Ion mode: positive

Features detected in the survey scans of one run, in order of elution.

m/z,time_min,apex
620.055,3.81,5.6e3
147.034,3.81,5.5e3
142.976,3.82,4.0e4
625.728,3.82,2.6e4
627.376,3.82,1.7e4
773.713,3.82,1.2e4
773.541,3.82,9.3e3
928.248,3.82,8.6e3
929.571,3.82,8.5e3
475.044,3.82,8.0e3
629.038,3.82,7.1e3
928.050,3.82,6.5e3
204.173,3.82,5.6e3
844.257,3.82,8.4e3
928.454,3.82,7.0e3
844.054,3.82,6.3e3
928.652,3.82,5.5e3
640.403,3.83,2.3e4
642.057,3.83,1.7e4
734.356,3.83,8.7e3
952.092,3.83,7.4e3
844.446,3.83,7.4e3
734.556,3.83,7.1e3
485.063,3.83,6.9e3
634.727,3.83,5.7e3
482.045,3.83,5.7e3
486.047,3.83,9.1e3
486.300,3.83,7.8e3
734.157,3.83,7.5e3
236.999,3.83,6.9e3
983.473,3.83,6.6e3
481.793,3.83,5.8e3
644.058,3.83,5.3e3
786.978,3.84,1.8e4
787.380,3.84,1.7e4
758.567,3.84,1.5e4
786.778,3.84,1.0e4
983.719,3.84,9.2e3
165.049,3.84,7.6e3
973.598,3.84,7.1e3
497.554,3.84,5.5e3
655.080,3.84,2.0e4
787.179,3.84,2.0e4
656.729,3.84,1.5e4
497.058,3.84,1.3e4
497.306,3.84,1.2e4
495.819,3.84,1.0e4
493.055,3.84,6.6e3
491.564,3.84,6.2e3
498.549,3.84,5.7e3
669.752,3.85,2.1e4
508.063,3.85,1.4e4
508.314,3.85,1.3e4
506.824,3.85,1.1e4
509.302,3.85,8.6e3
509.552,3.85,7.0e3
177.951,3.85,6.3e3
218.148,3.85,6.0e3
503.807,3.85,5.7e3
504.054,3.85,5.4e3
130.966,3.86,2.6e4
671.405,3.86,1.4e4
507.075,3.86,1.1e4
995.609,3.86,7.5e3
502.567,3.86,5.5e3
519.073,3.86,1.6e4
672.083,3.86,5.8e3
684.429,3.87,1.8e4
519.324,3.87,1.6e4
518.084,3.87,1.4e4
686.078,3.87,1.4e4
520.309,3.87,9.0e3
520.565,3.87,8.6e3
513.575,3.87,6.8e3
513.825,3.87,6.6e3
514.812,3.87,5.7e3
688.072,3.87,5.4e3
517.834,3.87,1.6e4
686.412,3.87,1.1e4
272.936,3.87,8.8e3
124.086,3.87,8.8e3
398.760,3.87,6.3e3
515.064,3.87,5.4e3
530.076,3.88,2.1e4
530.330,3.88,2.0e4
529.087,3.88,1.7e4
699.113,3.88,1.7e4
700.755,3.88,1.3e4
524.835,3.88,7.7e3
524.579,3.88,7.3e3
526.075,3.88,6.3e3
531.822,3.88,5.9e3
525.824,3.88,5.4e3
528.843,3.88,1.7e4
699.105,3.88,1.6e4
541.338,3.89,2.2e4
540.100,3.89,2.2e4
715.433,3.89,1.2e4
531.575,3.89,9.0e3
759.568,3.89,7.2e3
